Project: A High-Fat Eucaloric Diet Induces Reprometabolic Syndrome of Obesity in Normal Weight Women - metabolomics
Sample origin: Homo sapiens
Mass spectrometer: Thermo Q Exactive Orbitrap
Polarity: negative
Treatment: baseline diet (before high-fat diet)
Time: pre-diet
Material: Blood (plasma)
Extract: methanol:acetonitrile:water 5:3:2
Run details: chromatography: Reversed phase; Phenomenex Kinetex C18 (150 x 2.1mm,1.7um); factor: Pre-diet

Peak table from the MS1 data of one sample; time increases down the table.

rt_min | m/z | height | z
0.55 | 524.986 | 1.2e5 | -
0.55 | 172.027 | 1.1e5 | -
0.55 | 351.977 | 1.1e5 | -
0.55 | 268.870 | 1.0e5 | -
0.55 | 370.980 | 8.6e4 | -
0.55 | 368.060 | 8.2e4 | -
0.55 | 351.013 | 4.0e5 | -
0.55 | 84.008 | 3.3e5 | -
0.55 | 174.946 | 2.4e5 | -
0.55 | 159.844 | 2.1e5 | -
0.55 | 161.841 | 2.1e5 | -
0.55 | 368.986 | 1.5e5 | -
0.55 | 302.981 | 1.1e5 | -
0.55 | 539.949 | 1.0e5 | -
0.55 | 196.894 | 9.8e4 | -
0.55 | 112.003 | 8.9e4 | -
0.55 | 150.030 | 8.4e4 | -
0.55 | 164.046 | 7.7e4 | -
0.55 | 448.990 | 7.3e4 | -
0.56 | 357.982 | 2.7e5 | -
0.56 | 256.016 | 2.1e5 | -
0.56 | 441.972 | 1.9e5 | -
0.56 | 463.988 | 1.7e5 | -
0.56 | 381.487 | 1.5e5 | -
0.56 | 437.486 | 1.1e5 | -
0.56 | 490.490 | 7.5e4 | -
0.56 | 307.974 | 7.2e4 | -
0.56 | 245.043 | 6.0e4 | -
0.56 | 276.480 | 5.7e4 | -
0.56 | 158.962 | 4.6e4 | -
0.56 | 185.949 | 2.5e5 | -
0.56 | 226.976 | 1.8e5 | -
0.56 | 208.934 | 9.9e4 | -
0.56 | 224.007 | 9.5e4 | -
0.56 | 190.038 | 8.5e4 | -
0.57 | 329.483 | 4.3e5 | -
0.57 | 356.983 | 4.2e5 | -
0.57 | 330.482 | 4.1e5 | -
0.57 | 354.986 | 4.1e5 | -
0.57 | 85.999 | 3.9e5 | -
0.57 | 328.485 | 3.9e5 | -
0.57 | 355.985 | 3.8e5 | -
0.57 | 342.987 | 3.6e5 | -
0.57 | 300.005 | 3.6e5 | -
0.57 | 111.019 | 3.1e5 | -
0.57 | 299.986 | 3.1e5 | -
0.57 | 164.835 | 2.9e5 | -
0.57 | 147.029 | 2.8e5 | -
0.57 | 331.481 | 2.7e5 | -
0.57 | 327.486 | 2.6e5 | -
0.57 | 460.993 | 2.6e5 | -
0.57 | 106.921 | 2.5e5 | -
0.57 | 409.986 | 2.5e5 | -
0.57 | 108.918 | 2.4e5 | -
0.57 | 102.018 | 2.4e5 | -
0.57 | 74.939 | 2.4e5 | -
0.57 | 305.977 | 2.3e5 | -
0.57 | 464.986 | 2.3e5 | 1
0.57 | 152.046 | 2.2e5 | -
0.57 | 200.973 | 2.1e5 | -
0.57 | 227.984 | 2.1e5 | -
0.57 | 156.924 | 2.0e5 | -
0.57 | 358.980 | 2.0e5 | -
0.57 | 340.001 | 1.9e5 | -
0.57 | 382.486 | 1.9e5 | -
0.57 | 217.083 | 1.9e5 | -
0.57 | 415.948 | 1.9e5 | -
0.57 | 408.988 | 1.8e5 | -
0.57 | 407.990 | 1.8e5 | -
0.57 | 383.485 | 1.7e5 | -
0.57 | 201.802 | 1.7e5 | -
0.57 | 91.965 | 1.6e5 | -
0.57 | 124.990 | 1.6e5 | -
0.57 | 180.859 | 1.6e5 | -
0.57 | 252.974 | 1.5e5 | -
0.57 | 515.992 | 1.5e5 | -
0.57 | 151.873 | 1.5e5 | -
0.57 | 193.035 | 1.5e5 | -
0.57 | 375.985 | 1.4e5 | -
0.57 | 410.985 | 1.4e5 | -
0.57 | 152.001 | 1.2e5 | -
0.57 | 116.003 | 1.2e5 | -
0.57 | 123.019 | 1.2e5 | -
0.57 | 417.946 | 1.2e5 | -
0.57 | 156.983 | 1.1e5 | -
0.57 | 517.990 | 1.0e5 | -
0.57 | 395.967 | 1.0e5 | -
0.57 | 332.479 | 9.8e4 | -
0.57 | 435.490 | 9.7e4 | -
0.57 | 177.859 | 9.4e4 | -
0.57 | 357.995 | 9.3e4 | -
0.57 | 178.858 | 8.8e4 | -
0.57 | 366.986 | 8.4e4 | -
0.57 | 110.916 | 8.2e4 | -
0.57 | 222.010 | 8.1e4 | -
0.57 | 210.931 | 7.7e4 | -
0.57 | 117.029 | 7.3e4 | -
0.57 | 303.013 | 6.7e4 | -
0.57 | 158.938 | 6.0e4 | -
0.57 | 176.022 | 5.4e4 | -
0.57 | 462.990 | 3.5e5 | -
0.57 | 182.031 | 2.5e5 | -
0.57 | 165.040 | 2.4e5 | -
0.57 | 286.026 | 2.3e5 | -
0.57 | 290.993 | 2.2e5 | -
0.57 | 432.975 | 2.2e5 | -
0.57 | 156.865 | 2.0e5 | -
0.57 | 176.836 | 2.0e5 | -
0.57 | 167.996 | 2.0e5 | -
0.57 | 190.892 | 1.9e5 | -
0.57 | 149.044 | 1.8e5 | -
0.57 | 129.029 | 1.7e5 | -
0.57 | 160.061 | 1.6e5 | -
0.57 | 461.992 | 1.6e5 | -
0.57 | 96.921 | 1.5e5 | -
0.57 | 411.984 | 1.5e5 | -
0.57 | 760.952 | 1.5e5 | -
0.57 | 688.998 | 1.4e5 | 1
0.57 | 369.983 | 1.4e5 | -
0.57 | 189.040 | 1.4e5 | -
0.57 | 192.889 | 1.3e5 | -
0.57 | 434.972 | 1.3e5 | -
0.57 | 200.931 | 1.3e5 | -
0.57 | 168.831 | 1.2e5 | -
0.57 | 489.491 | 1.2e5 | -
0.57 | 139.025 | 1.1e5 | -
0.57 | 487.975 | 1.1e5 | -
0.57 | 421.480 | 1.0e5 | -
0.57 | 380.490 | 9.2e4 | -
0.57 | 122.974 | 9.1e4 | -
0.57 | 115.014 | 9.0e4 | -
0.57 | 366.008 | 9.0e4 | -
0.57 | 485.979 | 8.6e4 | -
0.57 | 308.098 | 8.3e4 | -
0.57 | 710.980 | 7.8e4 | -
0.57 | 284.993 | 7.1e4 | -
0.57 | 179.860 | 7.0e4 | -
0.57 | 458.996 | 6.5e4 | -
0.58 | 157.862 | 3.1e5 | -
0.58 | 322.002 | 1.1e5 | -
0.58 | 198.934 | 9.4e4 | -
0.58 | 96.019 | 9.1e4 | -
0.58 | 118.000 | 8.4e4 | -
0.58 | 379.024 | 7.8e4 | -
0.58 | 401.954 | 4.3e5 | -
0.58 | 165.837 | 4.0e5 | -
0.58 | 154.868 | 3.1e5 | -
0.58 | 439.928 | 3.0e5 | -
0.58 | 130.050 | 2.2e5 | -
0.58 | 724.975 | 1.8e5 | 1
0.58 | 463.954 | 1.6e5 | -
0.58 | 125.000 | 1.6e5 | -
0.58 | 181.000 | 1.5e5 | -
0.58 | 335.982 | 1.4e5 | -
0.58 | 167.833 | 1.4e5 | -
0.58 | 252.881 | 1.0e5 | -
0.58 | 437.917 | 8.5e4 | -
0.58 | 246.882 | 7.3e4 | -
0.58 | 152.883 | 5.7e4 | -
0.58 | 122.023 | 4.4e4 | -
0.59 | 166.012 | 4.3e5 | -
0.59 | 99.019 | 4.2e5 | -
0.59 | 548.000 | 3.7e5 | -
0.59 | 266.947 | 3.4e5 | -
0.59 | 199.010 | 3.2e5 | -
0.59 | 112.998 | 2.5e5 | -
0.59 | 206.031 | 2.4e5 | -
0.59 | 124.014 | 1.6e5 | -
0.59 | 241.974 | 1.0e5 | -
0.59 | 112.014 | 9.7e4 | -
0.59 | 264.989 | 8.8e4 | -
0.59 | 184.942 | 8.7e4 | -
0.59 | 173.962 | 8.7e4 | -
0.59 | 441.925 | 6.7e4 | -
0.59 | 150.887 | 6.6e4 | -
0.59 | 176.981 | 6.2e4 | -
0.59 | 142.025 | 5.7e4 | -
0.59 | 65.997 | 5.7e4 | -
0.59 | 118.013 | 5.4e4 | -
0.59 | 66.008 | 5.2e4 | -
0.59 | 136.050 | 4.3e5 | -
0.59 | 69.008 | 3.8e5 | -
0.59 | 91.002 | 3.2e5 | -
0.59 | 125.034 | 3.2e5 | -
0.59 | 107.024 | 2.8e5 | -
0.59 | 201.025 | 2.8e5 | -
0.59 | 98.965 | 2.8e5 | -
0.59 | 114.018 | 2.5e5 | -
0.59 | 146.982 | 2.4e5 | -
0.59 | 99.924 | 2.4e5 | -
0.59 | 187.041 | 2.2e5 | -
0.59 | 108.019 | 2.1e5 | -
0.59 | 110.035 | 1.9e5 | -
0.59 | 234.976 | 1.7e5 | -
0.59 | 187.009 | 1.6e5 | -
0.59 | 118.898 | 1.6e5 | -
0.59 | 264.998 | 1.4e5 | -
0.59 | 110.023 | 1.4e5 | -
0.59 | 128.045 | 1.3e5 | -
0.59 | 90.018 | 1.3e5 | -
